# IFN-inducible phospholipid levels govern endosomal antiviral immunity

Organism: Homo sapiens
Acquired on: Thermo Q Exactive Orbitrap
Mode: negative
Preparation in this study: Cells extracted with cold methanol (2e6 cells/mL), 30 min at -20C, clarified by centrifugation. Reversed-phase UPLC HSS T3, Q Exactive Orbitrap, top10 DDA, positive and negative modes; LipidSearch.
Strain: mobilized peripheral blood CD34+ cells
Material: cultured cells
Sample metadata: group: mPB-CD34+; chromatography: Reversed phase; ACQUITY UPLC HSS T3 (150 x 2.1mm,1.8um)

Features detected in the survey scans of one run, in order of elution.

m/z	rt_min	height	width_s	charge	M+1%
203.991	3.42	1.0e4	156	-	-
253.145	3.42	6.2e3	43	-	-
299.188	3.42	4.4e3	4	-	-
171.077	3.42	4.2e3	19	-	-
315.183	3.42	3.9e3	35	-	-
153.103	3.43	2.3e4	59	-	-
1265.983	3.43	5.4e3	20	-	-
1465.967	3.43	4.4e3	4	-	-
175.958	3.43	4.4e3	54	-	-
159.885	3.43	4.0e3	22	-	-
370.924	3.43	3.8e3	7	-	-
214.847	3.43	3.8e3	5	-	-
394.977	3.44	3.4e4	3	-	-
330.981	3.44	1.6e4	3	-	-
233.868	3.44	9.7e3	143	-	-
351.204	3.44	9.5e3	3	-	-
181.947	3.44	3.9e3	9	-	-
483.154	3.45	1.5e4	34	-	-
239.068	3.45	1.3e4	32	-	-
223.029	3.45	1.2e4	5	-	-
271.086	3.45	4.2e3	17	-	-
268.943	3.45	3.8e3	6	-	-
397.921	3.45	3.8e3	3	-	-
205.160	3.46	4.8e3	22	-	-
200.137	3.46	4.0e3	25	-	-
311.137	3.46	3.9e3	7	-	-
239.872	3.47	5.1e3	18	-	-
228.169	3.48	4.5e3	26	-	-
209.823	3.48	4.4e3	21	-	-
237.979	3.48	5.1e3	8	-	-
275.152	3.48	4.3e3	19	-	-
241.073	3.49	1.8e4	34	-	-
187.889	3.49	4.2e3	108	-	-
190.859	3.49	3.8e3	8	-	-
269.132	3.50	1.2e4	3	-	-
255.161	3.50	4.6e3	75	-	-
285.208	3.51	1.5e4	4	-	-
341.895	3.51	5.6e3	24	-	-
280.961	3.51	3.7e3	20	-	-
353.001	3.52	4.6e3	29	-	-
206.981	3.53	5.2e3	107	-	-
250.157	3.53	4.1e3	8	-	-
417.157	3.53	3.9e3	6	-	-
195.139	3.55	1.5e4	3	-	-
239.130	3.55	1.0e4	5	-	-
241.575	3.55	6.5e3	15	-	-
484.157	3.55	4.9e3	31	-	-
165.019	3.55	4.3e3	45	-	-
285.128	3.56	1.4e4	3	-	-
330.981	3.56	1.3e4	2	-	-
247.073	3.56	6.0e3	12	-	-
1380.998	3.56	4.7e3	19	-	-
221.082	3.56	4.7e3	19	-	-
257.152	3.56	4.1e3	24	-	-
255.223	3.57	4.4e3	6	-	-
226.145	3.57	3.7e3	6	-	-
289.947	3.58	7.2e3	86	-	-
168.066	3.59	4.2e3	30	-	-
251.115	3.59	4.0e3	8	-	-
308.994	3.59	4.0e3	5	-	-
175.062	3.59	3.8e3	16	-	-
342.893	3.60	4.0e3	22	-	-
220.878	3.61	4.0e3	19	-	-
161.935	3.62	1.2e4	67	-	-
158.090	3.62	5.6e3	126	-	-
182.989	3.62	4.8e3	39	-	-
186.122	3.62	3.9e3	38	-	-
497.946	3.63	1.3e4	3	-	-
249.581	3.63	5.1e3	4	-	-
453.954	3.63	4.1e3	18	-	-
474.969	3.64	2.5e4	3	-	-
512.894	3.64	1.1e4	3	-	-
255.247	3.64	5.1e3	7	-	-
205.963	3.64	4.6e3	51	-	-
265.182	3.64	4.3e3	7	-	-
519.151	3.65	8.7e3	13	-	-
214.153	3.65	4.9e3	5	-	-
207.103	3.65	3.8e3	13	-	-
220.110	3.65	3.8e3	11	-	-
248.583	3.66	3.1e4	29	2	22
499.165	3.66	8.5e3	19	-	-
305.024	3.66	3.9e3	10	-	-
223.029	3.67	1.6e4	4	-	-
172.994	3.67	1.3e4	117	-	-
317.891	3.68	3.9e3	11	-	-
179.071	3.69	3.8e4	4	-	-
221.155	3.69	4.1e3	30	-	-
150.067	3.70	2.3e4	9	-	-
283.112	3.70	2.2e4	3	-	-
327.219	3.70	4.2e3	15	-	-
194.883	3.70	4.1e3	4	-	-
271.086	3.70	4.1e3	13	-	-
1281.004	3.70	3.7e3	9	-	-
217.076	3.71	4.0e3	13	-	-
371.245	3.72	1.4e4	3	-	-
255.247	3.72	5.6e3	4	-	-
295.266	3.73	4.0e3	12	-	-
255.089	3.74	1.5e4	28	-	-
249.079	3.74	1.2e4	20	-	-
211.063	3.74	4.2e3	42	-	-
887.568	3.74	3.8e3	6	-	-
417.157	3.75	6.1e3	18	-	-
341.181	3.75	3.9e3	12	-	-
453.954	3.76	4.9e3	17	-	-
885.553	3.76	4.6e3	9	-	-
215.166	3.76	2.0e4	4	-	-
221.130	3.76	4.7e3	34	-	-
270.209	3.76	3.7e3	23	-	-
249.150	3.77	6.3e3	4	-	-
255.590	3.77	6.0e3	21	-	-
192.078	3.77	4.4e3	8	-	-
398.984	3.78	4.6e3	17	-	-
1365.978	3.78	4.5e3	27	-	-
355.911	3.79	4.5e3	16	-	-
512.188	3.79	4.2e3	15	-	-
241.575	3.80	4.9e3	4	-	-
190.859	3.80	4.4e3	18	-	-
311.137	3.80	4.3e3	12	-	-
170.833	3.80	3.9e3	13	-	-
265.218	3.81	4.0e3	27	-	-
171.958	3.81	3.9e3	10	-	-
237.117	3.82	2.6e4	3	-	-
269.177	3.82	9.4e3	34	-	-
265.182	3.82	4.3e3	15	-	-
272.862	3.82	4.1e3	38	-	-
380.978	3.83	8.2e3	3	-	-
204.941	3.83	4.2e3	15	-	-
228.169	3.83	4.1e3	5	-	-
182.082	3.83	3.8e3	19	-	-
174.934	3.83	3.8e3	11	-	-
224.954	3.84	4.4e3	21	-	-
169.062	3.85	4.1e3	28	-	-
256.201	3.86	4.5e3	103	-	-
158.886	3.86	3.8e3	4	-	-
297.048	3.87	9.1e3	2	-	-
152.035	3.87	7.7e3	15	-	-
370.952	3.87	5.0e3	107	-	-
295.265	3.87	4.2e3	4	-	-
192.959	3.87	4.0e3	29	-	-
325.313	3.88	4.4e3	42	-	-
364.935	3.88	3.8e3	24	-	-
745.562	3.89	4.4e3	5	-	-
209.155	3.89	4.3e3	19	-	-
150.067	3.90	2.7e4	5	-	-
268.193	3.90	1.3e4	52	-	-
191.094	3.90	4.7e3	7	-	-
224.141	3.90	4.1e3	14	-	-
212.104	3.91	5.6e3	17	-	-
885.553	3.91	4.7e3	30	-	-
221.964	3.91	4.3e3	77	-	-
305.083	3.91	4.2e3	7	-	-
283.168	3.91	4.0e3	9	-	-
195.103	3.92	5.4e3	27	-	-
225.125	3.92	4.3e3	20	-	-
385.173	3.92	3.9e3	3	-	-
188.888	3.94	4.3e3	16	-	-
397.875	3.94	3.8e3	3	-	-
288.949	3.95	6.3e3	56	-	-
237.150	3.96	8.1e3	35	-	-
208.825	3.96	4.0e3	25	-	-
283.193	3.96	4.1e4	74	-	-
182.093	3.96	4.0e3	22	-	-
444.974	3.97	1.2e4	2	-	-
511.185	3.97	1.1e4	33	-	-
164.957	3.97	4.3e3	11	-	-
277.146	3.98	7.2e3	3	-	-
184.890	3.99	4.6e3	28	-	-
268.237	3.99	4.1e3	11	-	-
228.161	4.01	4.3e3	9	-	-
221.082	4.01	4.3e3	18	-	-
269.132	4.02	2.3e4	3	1	21
150.067	4.02	2.1e4	9	-	-
270.861	4.02	5.4e3	30	-	-
525.201	4.02	4.6e3	17	-	-
745.562	4.02	3.9e3	11	-	-
155.887	4.03	4.0e3	10	-	-
225.114	4.03	3.7e3	8	-	-
392.979	4.04	1.1e4	4	-	-
297.208	4.04	7.5e3	49	-	-
249.150	4.04	4.2e3	6	-	-
293.144	4.05	6.8e3	3	-	-
270.209	4.05	4.6e3	17	-	-
190.859	4.05	3.9e3	17	-	-
284.196	4.06	8.8e3	47	-	-
297.048	4.08	1.2e4	3	-	-
262.097	4.08	5.5e3	29	-	-
223.146	4.08	3.9e3	16	-	-
150.067	4.08	2.1e4	2	-	-
453.954	4.08	5.5e3	13	-	-
191.094	4.08	3.8e3	13	-	-
182.082	4.10	4.3e3	14	-	-
397.875	4.10	3.9e3	14	-	-
431.173	4.11	1.3e4	3	-	-
255.247	4.11	5.2e3	6	-	-
339.328	4.11	4.0e3	29	-	-
445.189	4.12	3.0e4	3	1	27
249.150	4.12	2.5e4	3	-	-
223.134	4.13	3.0e4	3	-	-
265.182	4.13	5.1e3	35	-	-
170.833	4.13	4.3e3	17	-	-
228.169	4.13	4.0e3	15	-	-
398.984	4.14	4.7e3	9	-	-
277.182	4.15	1.3e4	3	-	-
195.139	4.15	1.1e4	5	-	-
181.857	4.15	4.0e3	4	-	-
191.108	4.16	3.0e4	26	1	11
341.181	4.16	4.3e3	13	-	-
327.219	4.16	4.1e3	33	-	-
295.265	4.17	4.7e3	43	-	-
299.224	4.17	4.4e3	33	-	-
150.067	4.18	2.1e4	13	-	-
283.212	4.18	1.8e4	59	-	-
234.126	4.18	4.4e3	8	-	-
250.146	4.18	3.8e3	55	-	-
205.963	4.19	4.4e3	43	-	-
787.536	4.19	3.8e3	5	-	-
255.247	4.19	5.5e3	10	-	-
188.010	4.19	4.8e3	50	-	-
760.516	4.19	4.2e3	13	-	-
232.966	4.19	3.8e3	14	-	-
253.182	4.20	9.4e3	6	-	-
194.094	4.21	3.9e3	9	-	-
387.028	4.21	3.8e3	7	-	-
461.184	4.22	1.5e4	3	-	-
447.168	4.22	7.8e3	5	-	-
1281.001	4.22	3.8e3	8	-	-
214.153	4.23	5.1e3	40	-	-
836.547	4.23	4.6e3	3	-	-
202.940	4.24	4.9e3	54	-	-
524.302	4.24	4.5e3	10	-	-
171.027	4.24	4.5e3	73	-	-
296.901	4.24	4.4e3	62	-	-
437.269	4.24	4.2e3	7	-	-
213.016	4.24	4.1e3	7	-	-
225.026	4.25	3.4e4	4	-	-
240.059	4.25	2.3e4	3	-	-
241.057	4.25	2.0e4	4	-	-
365.933	4.25	3.9e3	18	-	-
295.139	4.26	9.3e3	36	-	-
196.895	4.26	4.7e3	2	-	-
466.971	4.26	4.2e3	29	-	-
371.950	4.27	6.1e3	33	-	-
283.249	4.27	4.2e3	12	-	-
452.956	4.28	4.9e3	39	-	-
255.248	4.29	5.6e3	7	-	-
237.187	4.29	4.3e3	38	-	-
217.076	4.30	5.1e3	23	-	-
238.949	4.30	4.2e3	31	-	-
251.134	4.31	1.0e4	2	-	-
207.012	4.31	4.6e3	42	-	-
207.103	4.31	3.8e3	9	-	-
342.130	4.32	3.9e3	10	-	-
745.561	4.32	4.5e3	8	-	-
255.246	4.34	5.8e3	28	-	-
385.173	4.34	4.3e3	6	-	-
217.076	4.35	4.4e3	29	-	-
848.642	4.36	4.0e3	7	-	-
268.238	4.37	4.2e3	9	-	-
157.061	4.37	4.1e3	13	-	-
212.104	4.38	4.1e3	19	-	-
402.133	4.38	4.0e3	11	-	-
150.067	4.39	2.4e4	7	-	-
208.940	4.39	4.8e3	27	-	-
225.125	4.39	4.6e3	33	-	-
182.082	4.39	4.2e3	8	-	-
194.883	4.39	3.9e3	38	-	-
293.180	4.40	5.0e3	3	-	-
291.009	4.40	4.6e3	45	-	-
219.140	4.40	3.7e3	20	-	-
392.978	4.42	1.5e4	3	-	-
155.874	4.42	4.8e3	70	-	-
1281.004	4.42	4.5e3	8	-	-
534.987	4.42	2.8e4	3	-	-
506.991	4.42	2.6e4	3	-	-
442.995	4.42	1.6e4	3	-	-
341.181	4.42	3.9e3	5	-	-
175.952	4.42	3.8e3	15	-	-
374.246	4.43	9.5e3	2	-	-
232.870	4.43	5.4e3	9	-	-
257.152	4.43	4.2e3	4	-	-
222.125	4.43	4.0e3	12	-	-
437.269	4.43	3.8e3	7	-	-
283.139	4.44	1.7e4	34	-	-
229.930	4.44	4.0e3	14	-	-
396.877	4.45	4.7e3	7	-	-
385.966	4.46	6.9e3	14	-	-
311.137	4.46	4.8e3	48	-	-
211.063	4.46	3.9e3	39	-	-
203.094	4.47	4.5e3	11	-	-
255.223	4.47	4.3e3	6	-	-
271.942	4.47	9.0e3	171	-	-
181.947	4.47	3.9e3	19	-	-
790.599	4.48	4.3e3	9	-	-
150.067	4.49	1.6e4	4	-	-
255.089	4.49	4.7e3	3	-	-
315.183	4.50	3.9e3	5	-	-
339.328	4.51	4.2e3	4	-	-
276.942	4.51	4.0e3	6	-	-
512.962	4.52	2.2e4	3	-	-
468.972	4.52	1.6e4	3	-	-
307.160	4.52	4.3e3	8	-	-
186.122	4.52	3.8e3	27	-	-
1265.984	4.53	5.9e3	61	-	-
150.067	4.54	1.9e4	5	-	-
367.360	4.54	4.5e3	4	-	-
208.109	4.54	3.8e3	20	-	-
237.975	4.55	4.8e3	6	-	-
238.949	4.55	4.3e3	18	-	-
188.010	4.56	4.0e3	10	-	-
188.888	4.57	4.4e3	32	-	-
342.131	4.58	4.9e3	5	-	-
162.940	4.58	4.4e3	12	-	-
832.610	4.58	3.9e3	4	-	-
206.906	4.59	3.8e3	19	-	-
325.151	4.61	4.0e3	12	-	-
217.110	4.62	4.5e3	23	-	-
170.118	4.62	4.5e3	40	-	-
153.092	4.63	4.6e3	68	-	-
255.089	4.63	4.2e3	9	-	-
255.223	4.63	4.0e3	4	-	-
150.067	4.64	2.1e4	4	-	-
167.144	4.64	1.3e4	3	-	-
237.975	4.65	5.1e3	9	-	-
203.094	4.65	5.0e3	24	-	-
232.966	4.65	4.2e3	19	-	-
206.094	4.65	4.1e3	20	-	-
212.104	4.65	4.1e3	18	-	-
246.982	4.66	5.0e3	97	-	-
222.125	4.66	4.5e3	10	-	-
249.150	4.66	4.1e3	10	-	-
421.933	4.66	3.9e3	6	-	-
219.978	4.67	5.3e3	16	-	-
195.114	4.67	5.0e3	7	-	-
194.094	4.67	4.8e3	14	-	-
248.141	4.67	4.3e3	15	-	-
324.156	4.67	4.3e3	18	-	-
182.082	4.67	4.0e3	8	-	-
339.328	4.67	3.8e3	13	-	-
452.956	4.67	3.8e3	26	-	-
191.094	4.67	3.8e3	7	-	-
193.098	4.67	3.8e3	6	-	-
165.103	4.67	3.8e3	11	-	-
311.224	4.68	8.4e3	77	-	-
313.182	4.68	7.2e3	4	-	-
1165.992	4.69	4.3e3	6	-	-
387.288	4.70	2.7e4	4	1	21
296.224	4.70	1.3e4	51	-	-
379.235	4.70	9.8e3	3	-	-
467.969	4.71	4.3e3	17	-	-
207.139	4.71	7.3e3	49	-	-
309.147	4.71	5.1e3	21	-	-
196.902	4.71	3.9e3	16	-	-
885.553	4.72	4.0e3	9	-	-
397.110	4.74	5.5e3	24	-	-
453.954	4.74	4.9e3	31	-	-
295.265	4.74	4.2e3	6	-	-
297.171	4.74	4.7e3	9	-	-
268.237	4.75	5.2e3	23	-	-
1380.996	4.75	4.1e3	6	-	-
209.005	4.75	3.9e3	4	-	-
207.012	4.75	3.9e3	11	-	-
269.862	4.76	4.5e3	11	-	-
225.008	4.76	4.5e3	2	-	-
297.227	4.76	4.0e3	6	-	-
307.160	4.77	1.5e4	4	-	-
365.120	4.77	7.5e3	3	-	-
313.240	4.77	7.3e3	13	-	-
399.277	4.77	5.5e3	10	-	-
215.129	4.78	5.2e3	47	-	-
437.269	4.78	4.0e3	16	-	-
461.154	4.78	3.9e3	4	-	-
162.067	4.79	5.2e3	26	-	-
216.125	4.79	5.1e3	47	-	-
184.890	4.79	4.0e3	21	-	-
255.248	4.80	6.1e3	32	-	-
297.171	4.81	7.3e3	10	-	-
309.154	4.82	3.3e4	31	1	24
473.220	4.82	1.1e4	17	-	-
366.101	4.82	9.1e3	6	-	-
165.019	4.82	7.8e3	8	-	-
161.885	4.82	6.0e3	24	-	-
315.255	4.82	5.8e3	7	-	-
242.907	4.82	5.3e3	6	-	-
184.858	4.82	5.2e3	6	-	-
214.847	4.82	5.1e3	14	-	-
253.145	4.82	4.8e3	53	-	-
194.883	4.82	4.7e3	39	-	-
157.061	4.82	4.5e3	7	-	-
198.942	4.82	4.4e3	20	-	-
296.261	4.82	4.4e3	17	-	-
213.909	4.82	3.7e3	8	-	-
405.067	4.84	4.2e4	5	-	-
217.878	4.84	3.9e4	6	-	-
244.897	4.84	3.4e4	4	-	-
428.093	4.84	3.2e4	5	-	-
174.861	4.84	3.2e4	7	-	-
423.138	4.84	3.2e4	5	-	-
177.860	4.84	3.1e4	7	-	-
323.107	4.84	3.1e4	5	-	-
192.856	4.84	3.0e4	5	-	-
